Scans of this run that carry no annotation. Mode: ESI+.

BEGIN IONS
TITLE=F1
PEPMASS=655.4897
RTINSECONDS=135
279.2167 14
297.2137 2
300.2868 1
301.1396 3
301.1575 1
301.2109 98
325.2124 2
338.2379 1
339.2429 3
339.2859 1
377.2174 1
377.2663 66
399.2476 10
472.3456 2
535.4590 35
553.4692 4
554.4414 4
595.2556 1
595.3527 2
595.3994 2
595.4291 1
595.5093 42
596.3253 2
596.3557 2
597.5074 2
613.4691 1
613.5211 4
614.4604 1
637.3555 1
637.4056 2
655.4824 100
END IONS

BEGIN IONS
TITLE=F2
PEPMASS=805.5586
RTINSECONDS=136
401.1568 1
401.2647 100
413.2761 1
414.2768 5
415.2635 1
425.9146 1
427.2825 75
527.3379 1
546.3436 1
620.5466 1
625.3436 2
649.4016 5
685.4799 1
742.6155 1
745.3464 1
745.3976 1
745.4555 2
745.5128 2
745.5466 2
747.4635 2
751.4619 1
769.4373 2
769.6566 30
769.7114 1
786.4475 1
787.3502 1
787.5088 2
787.5434 1
END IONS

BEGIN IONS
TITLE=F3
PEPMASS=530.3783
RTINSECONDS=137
59.0629 1
104.1063 2
132.1332 1
161.0153 2
252.1443 1
274.2737 51
341.2984 1
347.3223 1
383.2649 1
389.2951 1
391.3299 1
410.2586 1
427.2838 4
428.2744 1
441.3453 1
449.3486 1
463.3807 1
468.1654 1
471.3050 23
481.3450 1
495.2486 1
495.3500 2
495.3772 3
495.4107 1
512.3597 1
512.4257 1
513.3256 2
513.3876 2
513.4498 1
530.3796 100
END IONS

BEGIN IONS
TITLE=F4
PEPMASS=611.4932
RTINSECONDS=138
295.1954 89
313.2050 2
333.2799 2
355.2133 3
355.2318 3
425.3202 1
431.1104 2
524.3685 7
526.2834 1
551.1279 1
551.4349 100
593.3572 1
END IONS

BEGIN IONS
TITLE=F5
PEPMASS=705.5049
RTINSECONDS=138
300.2886 6
301.1422 11
301.2133 17
301.2894 4
335.1219 2
375.2234 1
393.2922 3
427.2824 100
449.2596 2
664.3715 2
670.4571 1
688.4902 1
705.5015 71
END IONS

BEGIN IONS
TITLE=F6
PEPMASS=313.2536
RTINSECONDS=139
59.0627 3
65.0415 2
91.0552 72
95.0859 2
105.0734 1
109.1010 1
117.0704 2
121.0248 2
121.1019 1
129.0697 1
131.0852 2
143.0866 1
145.1001 4
147.1183 2
149.0221 100
159.1189 2
163.1507 1
171.1156 2
173.1374 2
184.1065 1
201.1661 3
205.0854 28
211.1503 1
213.1652 4
215.1768 2
225.1611 1
239.0674 3
239.0778 2
281.2467 2
295.1970 15
295.2426 7
296.1932 3
296.2319 1
313.2516 50
END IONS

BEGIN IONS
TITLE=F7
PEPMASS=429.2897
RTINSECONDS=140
59.0628 11
314.2752 1
369.1266 1
369.1694 1
384.3210 1
394.3158 2
411.2640 1
412.3138 1
412.3467 1
429.2861 100
END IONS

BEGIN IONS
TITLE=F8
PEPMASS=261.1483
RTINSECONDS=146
98.9747 100
99.9743 24
105.0737 10
123.0793 18
139.9996 19
141.0000 4
141.0084 8
143.1534 8
158.9978 33
159.0351 27
159.9999 21
160.0365 16
177.0688 22
200.0240 9
201.0293 9
201.0674 18
202.1144 5
243.2001 5
244.1228 23
261.1444 31
END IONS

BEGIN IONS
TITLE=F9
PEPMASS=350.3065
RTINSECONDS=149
57.0728 1
71.0881 1
81.0712 1
89.0564 1
95.0852 1
99.1181 1
135.1155 1
137.1280 1
149.0219 1
149.1329 1
151.0974 1
239.2365 2
240.2406 2
241.2477 3
249.1849 1
259.2553 1
313.2785 1
315.2799 24
315.9274 1
332.2876 1
333.0056 1
333.1846 2
333.2323 1
333.2902 18
350.3054 100
END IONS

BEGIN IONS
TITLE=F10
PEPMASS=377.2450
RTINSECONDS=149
123.1180 2
149.0204 1
153.0751 1
210.1293 1
217.0493 2
256.9569 2
265.1896 1
268.2793 1
292.1919 1
293.2036 1
303.1471 1
303.1922 1
332.1613 1
334.1591 1
334.1792 1
336.1842 27
336.2880 5
336.3102 1
342.3146 1
360.1967 1
377.2468 100
END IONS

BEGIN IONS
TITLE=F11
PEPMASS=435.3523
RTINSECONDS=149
59.0631 36
104.9909 36
233.2257 7
294.1905 11
333.2890 6
336.1901 30
353.2658 100
353.2873 16
362.3012 18
375.2214 35
375.2749 14
376.2517 9
377.2307 11
377.2411 14
377.2702 6
377.2963 9
394.2737 12
394.3003 9
399.3316 6
400.3344 14
403.2957 13
417.3417 29
417.3577 11
418.3362 42
418.3715 13
END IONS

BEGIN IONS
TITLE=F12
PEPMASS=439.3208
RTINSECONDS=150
59.0633 3
156.9810 1
239.1539 1
240.1592 2
320.2495 1
321.2075 26
322.2182 2
338.1962 2
338.3034 2
376.3175 3
379.1340 1
379.1656 3
379.2360 6
379.2598 5
380.2386 1
381.2186 1
398.2911 2
403.3723 1
407.3520 1
421.3240 3
421.3579 2
422.2373 1
439.3181 100
END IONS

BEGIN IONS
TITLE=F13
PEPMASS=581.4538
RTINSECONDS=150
59.0624 14
191.1587 1
251.1097 2
251.2134 1
279.1615 1
301.1429 15
302.1473 22
303.1446 16
342.3123 1
370.3621 1
384.3168 1
393.1241 1
396.3200 1
413.2887 2
439.3312 1
439.3520 1
440.3482 19
443.3237 1
449.3500 1
459.2261 1
460.2151 3
460.2331 4
479.2246 1
520.2783 3
521.1785 1
521.2487 4
521.2727 7
521.3032 1
521.3380 1
523.3403 1
525.1848 1
538.2976 1
546.4016 3
549.4294 1
563.3675 5
581.4507 100
END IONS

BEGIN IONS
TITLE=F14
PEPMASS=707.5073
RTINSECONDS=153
184.0760 1
185.0802 1
261.0356 1
261.0553 1
317.1129 4
317.1432 1
327.2256 1
337.2945 2
377.1251 8
377.2443 21
377.3225 2
413.2773 2
429.2422 22
451.2400 2
592.5134 1
592.5708 1
647.3900 1
647.4336 1
647.4645 3
671.4395 1
689.4539 1
690.4678 1
690.5402 1
707.4997 100
END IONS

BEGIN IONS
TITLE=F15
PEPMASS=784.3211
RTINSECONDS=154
309.2784 4
393.3019 2
394.3056 1
394.3204 1
414.2652 1
453.2328 1
453.2968 2
571.1627 3
599.5042 2
649.2104 13
689.2428 9
724.4999 2
767.2916 100
767.5458 2
784.3208 14
END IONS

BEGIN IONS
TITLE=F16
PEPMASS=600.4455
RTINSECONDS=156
89.0608 13
95.0839 17
109.1023 7
133.0848 33
177.1139 17
210.1087 10
263.1515 9
279.1496 7
309.1789 7
327.1775 61
327.1933 27
341.1876 8
355.2155 18
371.2233 16
411.3068 8
415.2480 100
425.3174 69
425.3426 11
451.2533 9
453.3229 15
453.3624 99
453.3951 6
529.3656 13
565.4734 15
582.2773 75
583.4377 33
END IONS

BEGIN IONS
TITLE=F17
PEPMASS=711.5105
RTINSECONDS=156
59.0597 3
211.1431 1
295.1963 10
321.2113 3
321.2251 5
321.2574 3
353.2603 2
369.2302 3
380.2669 7
381.1234 4
381.2893 19
381.3122 3
429.2515 15
596.5363 2
651.3783 11
651.4890 100
652.4913 2
END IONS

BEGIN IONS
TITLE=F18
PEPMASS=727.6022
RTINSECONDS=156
59.0607 18
149.0231 2
173.0388 4
184.0714 12
285.1714 20
336.1370 3
337.2364 5
337.2847 14
339.2689 2
397.2959 100
413.2657 7
414.2612 5
429.2426 2
449.3479 22
454.3528 2
667.4626 9
END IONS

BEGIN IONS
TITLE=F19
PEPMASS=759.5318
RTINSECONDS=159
184.0727 1
269.2175 1
295.1957 11
351.2260 2
369.2018 1
369.2281 3
369.2500 1
369.2877 5
377.1961 1
387.2460 3
403.2176 1
403.2804 16
429.2060 1
429.2508 47
429.2953 3
447.3908 1
477.2364 1
477.2622 2
481.3154 1
489.2407 1
607.4651 3
625.4207 1
625.4660 4
699.3521 1
699.4956 24
699.5206 12
742.3598 1
742.5582 2
759.5229 100
END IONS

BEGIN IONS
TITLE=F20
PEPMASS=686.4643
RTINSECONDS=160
71.0876 1
113.1300 2
133.0858 1
149.0225 29
167.0321 6
205.0842 8
261.1456 3
279.1573 34
391.2845 100
408.3108 4
408.3289 2
651.4939 1
669.3123 6
669.5187 5
686.4639 12
END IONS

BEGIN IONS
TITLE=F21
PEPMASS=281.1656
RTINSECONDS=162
57.0710 1
58.0734 2
84.0804 1
121.0287 3
122.0314 5
123.0335 5
149.0218 57
150.0265 82
151.0279 100
198.0856 2
203.0526 1
205.0853 3
206.0885 8
207.0930 16
239.1496 2
281.1633 24
END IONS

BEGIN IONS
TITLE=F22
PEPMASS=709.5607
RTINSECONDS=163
353.2660 86
379.2803 100
649.4188 1
649.5245 1
709.5561 22
END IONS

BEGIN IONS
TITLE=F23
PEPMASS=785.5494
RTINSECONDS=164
295.1963 4
309.2774 5
309.2977 1
310.2818 5
321.2090 5
363.3094 2
369.2292 2
379.2836 2
395.2529 4
429.2971 100
429.4495 1
455.2756 14
633.4748 2
651.4907 1
725.5155 5
725.5485 3
768.5572 5
END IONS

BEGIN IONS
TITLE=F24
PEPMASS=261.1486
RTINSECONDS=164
54.9899 9
98.9750 100
99.9780 4
140.0014 38
141.0085 6
143.0556 29
152.1139 3
158.9902 13
159.0318 24
160.0035 10
160.0342 15
173.1315 11
180.1823 11
201.0525 11
226.1755 12
244.1918 4
END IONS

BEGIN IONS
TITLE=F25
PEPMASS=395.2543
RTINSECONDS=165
117.0957 1
127.0861 1
169.0997 1
189.0937 2
195.1239 2
196.1270 1
203.1017 1
211.1024 1
264.9638 1
288.2345 1
293.1931 1
294.1981 1
321.2106 17
360.2025 1
363.3246 1
377.2255 1
378.2669 14
378.3289 2
395.2578 100
END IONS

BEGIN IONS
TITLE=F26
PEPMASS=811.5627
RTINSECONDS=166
321.2099 37
377.2375 1
395.2456 27
413.2703 1
455.2692 95
659.4883 12
677.4918 1
677.5182 1
719.5185 2
751.5436 20
811.5638 100
END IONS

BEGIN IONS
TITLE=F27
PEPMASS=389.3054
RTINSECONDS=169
59.0649 4
71.0867 3
81.0710 2
83.0482 2
91.0541 1
101.0248 1
101.0568 4
105.0657 1
107.0826 1
111.0432 4
111.0557 2
111.0956 3
112.0498 2
129.0537 25
130.0588 12
133.0865 2
147.0686 5
148.0655 2
149.0234 6
157.1385 1
167.0357 2
181.1337 2
241.1794 6
242.1839 2
259.1946 3
260.1926 12
279.1571 2
288.1770 2
297.3286 3
297.3360 1
315.2737 5
354.3076 5
372.1113 2
372.2161 3
372.3182 55
389.3059 100
END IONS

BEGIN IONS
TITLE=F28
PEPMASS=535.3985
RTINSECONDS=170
59.0621 2
89.0608 2
133.0824 6
221.1393 2
257.1030 1
289.1650 3
307.1020 2
362.1822 2
363.1866 8
398.0392 3
406.2439 4
414.7512 2
415.1220 2
419.2488 5
440.1341 3
444.3845 1
458.2761 1
461.2602 3
461.3647 2
471.3682 4
475.2903 12
503.3104 2
517.4018 3
517.4195 6
518.3349 2
526.8912 21
527.3920 8
535.3968 100
END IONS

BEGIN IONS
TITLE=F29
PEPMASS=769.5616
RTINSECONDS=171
301.1375 2
379.2841 10
413.2679 100
413.3192 3
752.5450 1
769.5602 24
END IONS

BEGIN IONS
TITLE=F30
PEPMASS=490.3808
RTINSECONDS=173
83.0861 3
100.1126 24
113.0623 3
133.9822 2
139.0743 5
149.0213 3
213.1087 2
221.1757 2
245.1365 11
247.1528 3
283.1863 2
285.2409 19
299.2441 3
313.2516 2
313.2733 6
318.1072 2
321.2094 4
327.2503 3
369.3759 2
391.2797 2
395.2431 3
423.3373 3
446.2668 2
447.2609 4
447.2852 11
454.2295 5
455.3394 51
455.3908 3
472.3783 2
473.2603 6
473.2928 3
473.3271 4
473.3586 3
473.3773 2
473.4004 2
490.3863 100
END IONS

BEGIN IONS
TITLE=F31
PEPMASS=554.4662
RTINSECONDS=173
73.0475 1
85.1001 1
89.0593 2
104.1061 1
133.0853 3
177.1109 2
207.0296 5
221.1405 1
223.0629 12
239.1480 1
250.9707 1
265.0208 1
266.9977 11
281.0508 10
297.0814 3
299.2943 1
311.2912 1
327.2076 3
341.0242 1
343.3221 2
355.0702 32
371.1013 49
372.1046 2
380.2856 1
445.1265 2
449.3716 2
493.4174 1
494.2369 2
519.1497 1
519.4360 1
536.3060 2
536.4261 3
537.1576 6
537.3738 1
537.4343 26
554.4611 100
END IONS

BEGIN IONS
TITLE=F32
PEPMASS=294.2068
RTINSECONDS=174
57.0711 8
89.0625 5
89.1195 3
103.1316 2
116.0600 1
121.0614 8
131.0823 1
133.1026 7
143.0757 3
157.0526 6
159.0782 5
160.1213 5
161.0961 100
164.0673 2
165.0560 9
171.1389 5
174.0058 6
175.1068 5
195.1821 5
203.1045 36
221.1151 46
234.2070 6
235.1590 2
235.1774 8
238.1364 6
252.1644 10
258.1518 10
259.1279 8
266.2340 6
277.1777 38
277.2253 44
288.2704 8
294.2111 59
END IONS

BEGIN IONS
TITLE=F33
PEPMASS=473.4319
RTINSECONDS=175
59.0622 9
83.0604 1
88.0767 2
88.1126 52
89.1141 1
166.1275 1
209.0730 1
224.2099 1
295.1970 1
301.1332 3
301.1563 2
336.1792 1
336.1906 1
341.2990 1
391.3698 2
406.3391 1
410.2177 3
413.2231 6
413.2650 76
413.3152 3
413.3318 2
414.2684 8
415.2831 2
424.3564 1
437.2311 1
438.3238 1
438.3447 2
438.3704 6
455.3636 4
456.2193 1
456.3658 2
473.4263 100
END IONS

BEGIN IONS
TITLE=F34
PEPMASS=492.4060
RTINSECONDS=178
59.0643 1
60.0837 3
101.1081 3
102.1280 100
149.0337 1
197.1194 1
248.1590 2
251.0484 6
307.1071 15
320.3329 12
338.3376 10
362.1896 4
363.1711 38
369.0252 4
391.2812 6
391.2968 2
411.3065 5
411.3430 1
418.2996 2
418.3227 3
419.2148 5
419.2410 23
432.2587 2
457.3332 3
474.3266 11
475.1983 2
475.3036 57
475.3527 2
490.7894 2
492.4072 47
END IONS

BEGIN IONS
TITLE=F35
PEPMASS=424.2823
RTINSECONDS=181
79.0527 4
84.0828 3
88.1144 4
89.0593 8
123.1175 3
133.0860 13
133.1026 4
135.1179 2
147.1181 4
149.0251 4
173.1236 3
177.1621 3
184.0785 3
185.1322 6
210.1495 4
237.1455 23
239.1482 77
266.1532 10
297.2596 4
315.2656 16
323.2152 3
323.2294 3
337.3566 7
361.3079 4
371.3286 6
375.2903 2
383.2413 3
389.3059 21
389.3394 3
406.3051 3
406.3586 3
407.2918 8
407.3265 79
407.3978 3
407.4120 3
424.2837 100
END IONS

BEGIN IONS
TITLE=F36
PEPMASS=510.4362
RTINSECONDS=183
59.0639 3
86.0998 2
88.1141 3
89.0583 4
119.0300 2
133.0871 11
177.1131 2
184.0718 8
215.0940 2
232.1210 4
279.1618 3
283.1742 6
284.1818 2
293.1913 2
294.2096 2
325.2138 3
367.2787 11
369.3481 3
390.2620 3
409.2583 9
409.2884 5
425.2718 2
449.2735 2
449.3782 2
450.2583 8
450.2957 3
457.4038 3
469.3425 2
475.4146 5
492.3368 2
492.3994 7
493.3256 2
493.3406 2
493.4095 59
493.4643 2
510.4312 100
END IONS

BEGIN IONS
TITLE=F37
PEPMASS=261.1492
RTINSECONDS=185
54.9854 6
59.0625 8
74.1056 5
83.0006 4
88.1197 3
98.0598 6
98.9734 100
99.9788 34
140.0023 39
141.0024 21
141.0468 7
142.0308 7
158.0100 6
159.0001 32
159.0266 8
159.0382 17
159.9748 6
159.9969 4
160.0027 28
160.0356 27
173.0779 8
177.0828 2
178.0862 4
180.1745 2
200.0299 30
201.0312 2
201.0575 30
220.0542 9
220.0751 4
226.1509 11
226.1751 9
226.1891 4
243.1819 4
244.1110 4
244.1240 12
END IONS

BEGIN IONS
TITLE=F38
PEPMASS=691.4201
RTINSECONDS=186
301.1407 31
413.2667 100
631.4861 2
691.4177 45
END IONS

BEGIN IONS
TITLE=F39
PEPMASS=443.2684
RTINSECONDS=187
123.1157 4
256.2635 10
309.2095 42
322.3138 5
323.2261 100
324.2231 3
341.2353 2
378.3736 3
383.2517 28
425.3767 34
426.3678 1
443.2673 46
END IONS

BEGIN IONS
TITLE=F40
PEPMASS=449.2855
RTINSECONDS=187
59.0625 100
59.0830 1
104.9920 2
171.1434 1
307.2523 1
315.2270 2
367.2790 35
389.2614 14
414.2956 2
END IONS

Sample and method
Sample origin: Mus musculus
Sample: genotype: wild type; method: QTOF positive mode; treatment: adipocyte conditioned medium, palmitate + oleate; material: macrophages
Title: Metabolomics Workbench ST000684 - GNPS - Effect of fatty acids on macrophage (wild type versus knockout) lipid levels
